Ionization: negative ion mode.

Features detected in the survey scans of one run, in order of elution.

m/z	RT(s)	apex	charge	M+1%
1162.533	2121	7.0e3	1	47
943.317	2121	7.0e3	-	-
923.227	2121	6.2e3	1	43
969.234	2121	4.4e3	1	49
1121.216	2121	3.2e3	-	-
1123.215	2121	2.7e3	-	-
757.201	2121	2.2e3	-	-
947.286	2121	2.2e3	-	-
671.294	2124	4.2e3	1	39
563.215	2126	4.7e3	1	28
380.129	2126	4.3e3	-	-
160.957	2128	8.4e3	-	-
693.206	2128	5.9e3	1	47
669.243	2128	4.9e3	1	24
588.131	2128	4.2e3	-	-
440.929	2128	3.2e3	-	-
658.162	2128	2.9e3	1	28
592.052	2128	2.8e3	-	-
463.126	2131	1.8e4	1	20
416.090	2131	1.2e4	1	19
462.911	2131	4.1e3	-	-
1001.464	2131	3.4e3	1	49
220.959	2133	2.1e4	-	-
685.782	2133	6.2e3	2	66
1326.570	2133	3.8e3	1	66
887.230	2135	1.8e4	1	46
823.234	2135	9.3e3	1	35
435.618	2135	6.5e3	2	42
1224.613	2135	3.8e3	1	71
290.415	2135	3.1e3	3	53
893.217	2135	3.0e3	1	50
883.385	2135	2.4e3	1	43
1223.580	2135	2.3e3	-	-
939.223	2137	8.7e3	1	45
965.300	2137	7.8e3	1	48
907.212	2137	5.8e3	1	51
517.173	2137	5.0e3	1	27
1091.207	2137	4.3e3	1	45
460.914	2137	3.1e3	-	-
1108.562	2140	9.8e3	1	52
1035.472	2140	8.9e3	1	43
517.098	2142	5.4e3	1	27
669.081	2142	3.7e3	-	-
495.116	2142	3.6e3	-	-
621.185	2142	2.9e3	-	-
287.056	2142	2.8e3	-	-
563.104	2142	2.3e3	-	-
533.095	2142	2.2e3	-	-
989.260	2144	1.1e4	1	42
943.254	2144	1.1e4	1	40
917.276	2144	9.9e3	1	41
460.637	2144	7.7e3	2	51
1093.513	2144	6.3e3	1	43
641.175	2144	5.8e3	-	-
307.095	2144	4.0e3	3	53
447.094	2144	2.5e3	-	-
653.341	2144	2.1e3	-	-
1011.343	2144	2.1e3	-	-
1095.528	2146	1.9e4	1	53
288.947	2146	8.8e3	-	-
348.920	2146	3.9e3	-	-
1049.522	2146	3.7e3	-	-
595.169	2146	3.2e3	-	-
356.935	2146	2.7e3	-	-
652.297	2146	2.7e3	2	45
1049.295	2146	2.4e3	-	-
741.358	2146	2.2e3	-	-
695.279	2148	9.3e3	1	31
221.963	2151	2.3e3	-	-
1163.516	2151	2.2e3	1	73
786.832	2153	5.8e3	2	62
723.216	2153	2.5e3	-	-
925.226	2153	2.4e3	1	58
1209.804	2153	2.1e3	3	199
565.157	2156	8.3e3	1	26
931.255	2156	6.5e3	1	38
661.309	2158	5.4e3	1	30
760.168	2158	2.7e3	-	-
1134.537	2160	1.6e4	1	63
699.346	2160	8.0e3	1	40
615.304	2160	2.3e3	-	-
1362.853	2163	1.2e4	3	203
1106.542	2165	7.7e3	1	55
1401.193	2165	2.4e3	3	168
1436.184	2165	2.3e3	3	292
1444.846	2165	2.2e3	-	-
499.125	2165	2.1e3	-	-
697.214	2167	4.5e3	-	-
1370.844	2167	3.4e3	-	-
1375.847	2167	3.0e3	1	51
1074.517	2167	3.0e3	-	-
1376.184	2167	3.0e3	-	-
455.193	2169	1.0e4	1	26
411.203	2169	8.6e3	1	23
393.065	2169	8.5e3	1	18
523.181	2169	4.5e3	1	26
675.163	2169	2.9e3	1	40
1255.563	2171	3.9e3	1	50
1209.557	2171	3.4e3	1	38
728.387	2171	2.5e3	-	-
